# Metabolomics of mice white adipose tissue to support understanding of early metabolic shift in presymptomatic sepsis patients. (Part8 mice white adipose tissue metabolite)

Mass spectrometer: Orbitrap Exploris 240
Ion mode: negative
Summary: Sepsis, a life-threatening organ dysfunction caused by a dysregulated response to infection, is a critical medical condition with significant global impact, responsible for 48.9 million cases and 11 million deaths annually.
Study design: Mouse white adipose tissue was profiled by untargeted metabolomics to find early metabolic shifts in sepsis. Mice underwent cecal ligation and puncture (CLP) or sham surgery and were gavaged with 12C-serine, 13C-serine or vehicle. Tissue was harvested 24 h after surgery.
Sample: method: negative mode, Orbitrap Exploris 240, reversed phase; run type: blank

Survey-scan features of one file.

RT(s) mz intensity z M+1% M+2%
747 305.861 5.0e4 - - -
747 365.884 3.7e4 - - -
747 181.907 3.6e4 - - -
747 147.935 3.4e4 - - -
747 177.952 3.3e4 - - -
747 137.896 2.9e4 - - -
748 669.750 3.9e4 - - -
748 319.890 3.8e4 - - -
748 187.097 3.6e4 - - -
748 594.838 2.8e4 - - -
748 611.718 2.6e4 - - -
749 309.857 4.8e4 - - -
749 284.878 4.2e4 - - -
749 606.737 2.5e4 - - -
749 175.962 6.5e4 - - -
749 602.765 3.6e4 - - -
749 320.834 3.3e4 - - -
749 236.879 2.8e4 - - -
749 533.808 2.6e4 - - -
750 248.922 4.0e4 - - -
750 561.865 3.8e4 - - -
750 394.817 3.6e4 - - -
750 591.762 3.2e4 - - -
750 318.891 3.1e4 - - -
750 333.864 3.0e4 - - -
750 292.883 2.8e4 - - -
750 463.890 2.8e4 - - -
751 541.823 3.2e4 - - -
751 191.932 4.5e4 - - -
751 189.940 3.2e4 - - -
751 191.946 3.2e4 - - -
751 437.814 3.2e4 - - -
751 271.874 3.2e4 - - -
751 156.895 3.0e4 - - -
751 117.000 2.8e4 - - -
751 179.903 2.6e4 - - -
752 414.851 4.3e4 - - -
752 748.724 3.8e4 - - -
752 517.780 3.4e4 - - -
752 330.899 3.3e4 - - -
752 230.905 2.9e4 - - -
752 172.893 2.7e4 - - -
752 177.962 2.6e4 - - -
752 455.787 2.5e4 - - -
753 518.831 4.2e4 - - -
753 678.795 4.1e4 - - -
753 203.074 4.1e4 - - -
753 624.707 3.9e4 - - -
753 285.853 3.5e4 - - -
753 526.775 2.9e4 - - -
753 507.876 2.8e4 - - -
753 277.910 2.8e4 - - -
753 538.801 4.0e4 - - -
753 216.870 3.9e4 - - -
753 340.203 3.5e4 - - -
753 178.904 3.1e4 - - -
753 324.908 3.0e4 - - -
754 342.854 5.3e4 - - -
754 89.941 4.4e4 - - -
754 278.890 4.3e4 - - -
754 256.921 2.9e4 - - -
755 350.858 3.7e4 - - -
755 660.710 3.5e4 - - -
755 193.997 3.1e4 - - -
755 328.891 2.6e4 - - -
755 199.851 3.6e4 - - -
755 556.719 3.1e4 - - -
755 527.808 3.0e4 - - -
755 214.880 2.8e4 - - -
755 130.984 2.6e4 - - -
756 302.874 4.4e4 - - -
756 186.934 4.0e4 - - -
756 342.825 3.3e4 - - -
756 134.875 2.7e4 - - -
757 235.827 5.4e4 - - -
757 171.947 4.1e4 - - -
757 173.876 3.8e4 - - -
757 262.858 3.8e4 - - -
757 398.887 3.6e4 - - -
757 290.890 2.9e4 - - -
757 187.873 2.6e4 - - -
757 422.153 2.6e4 - - -
757 324.835 5.1e4 - - -
757 162.934 4.3e4 - - -
757 407.879 4.1e4 - - -
757 138.899 3.6e4 - - -
757 488.778 3.3e4 - - -
757 402.851 3.0e4 - - -
757 557.871 3.0e4 - - -
757 197.924 2.6e4 - - -
758 251.938 4.4e4 - - -
758 305.870 3.8e4 - - -
758 641.776 2.7e4 - - -
758 159.947 2.7e4 - - -
759 142.929 3.7e4 - - -
759 147.942 3.5e4 - - -
759 166.994 3.3e4 - - -
759 276.896 3.1e4 - - -
759 230.905 3.1e4 - - -
759 217.859 3.0e4 - - -
759 177.952 2.9e4 - - -
759 539.826 2.8e4 - - -
759 404.954 2.5e4 - - -
759 102.934 9.3e4 - - -
759 160.893 4.9e4 - - -
759 778.712 3.4e4 - - -
759 535.807 3.1e4 - - -
759 394.817 2.9e4 - - -
759 143.914 2.6e4 - - -
760 619.767 4.7e4 - - -
760 224.909 4.4e4 - - -
760 384.935 4.4e4 - - -
760 159.887 4.3e4 - - -
760 451.808 3.9e4 - - -
760 260.902 3.0e4 - - -
760 598.855 2.7e4 - - -
760 556.792 2.5e4 - - -
761 141.936 3.8e4 - - -
761 330.827 3.6e4 - - -
761 756.741 3.0e4 - - -
761 793.691 4.8e4 - - -
761 550.799 4.0e4 - - -
761 118.993 3.9e4 - - -
761 208.977 3.4e4 - - -
761 191.946 3.1e4 - - -
761 137.896 2.8e4 - - -
761 101.981 2.6e4 - - -
762 464.803 3.7e4 - - -
762 147.939 3.5e4 - - -
762 372.901 3.4e4 - - -
762 220.945 2.9e4 - - -
762 117.000 2.8e4 - - -
762 343.893 2.6e4 - - -
763 102.934 9.6e4 - - -
763 184.890 4.0e4 - - -
763 355.849 3.7e4 - - -
763 748.724 3.7e4 - - -
763 344.864 3.0e4 - - -
764 270.971 4.2e4 - - -
764 602.765 3.4e4 - - -
764 130.984 3.3e4 - - -
764 178.904 3.2e4 - - -
764 114.949 3.2e4 - - -
764 238.858 3.2e4 - - -
764 348.839 2.5e4 - - -
765 231.871 4.2e4 - - -
765 224.909 3.8e4 - - -
765 778.711 3.6e4 - - -
765 318.798 3.4e4 - - -
765 217.872 3.0e4 - - -
766 86.947 5.2e4 - - -
766 244.884 4.0e4 - - -
766 561.865 3.9e4 - - -
766 181.907 3.8e4 - - -
766 271.874 3.8e4 - - -
766 437.814 3.1e4 - - -
766 128.871 2.9e4 - - -
766 246.908 2.7e4 - - -
766 219.950 1.0e5 - - -
766 462.878 6.1e4 - - -
766 654.806 4.3e4 - - -
766 218.868 3.5e4 - - -
766 320.834 3.4e4 - - -
767 260.917 5.7e4 - - -
767 576.863 3.7e4 - - -
767 328.891 3.4e4 - - -
767 324.908 3.0e4 - - -
767 206.855 3.0e4 - - -
767 130.940 2.9e4 - - -
768 598.854 3.1e4 - - -
768 100.953 3.0e4 - - -
768 155.897 4.3e4 - - -
768 154.974 3.8e4 - - -
768 237.873 3.8e4 - - -
768 265.148 3.5e4 - - -
768 426.104 3.4e4 - - -
768 418.846 3.3e4 - - -
768 407.879 3.1e4 - - -
768 191.946 2.8e4 - - -
768 261.881 2.7e4 - - -
769 199.887 5.6e4 - - -
769 101.981 3.7e4 - - -
769 146.884 3.4e4 - - -
769 305.860 3.3e4 - - -
769 119.033 3.1e4 - - -
769 343.893 3.1e4 - - -
769 302.874 2.8e4 - - -
770 288.936 4.8e4 - - -
770 394.817 3.8e4 - - -
770 463.890 3.8e4 - - -
770 136.872 3.5e4 - - -
770 466.796 3.4e4 - - -
770 678.796 3.2e4 - - -
770 606.788 3.1e4 - - -
771 212.921 5.1e4 - - -
771 178.960 3.6e4 - - -
771 517.779 3.3e4 - - -
772 306.908 3.4e4 - - -
772 541.823 3.3e4 - - -
772 225.905 2.8e4 - - -
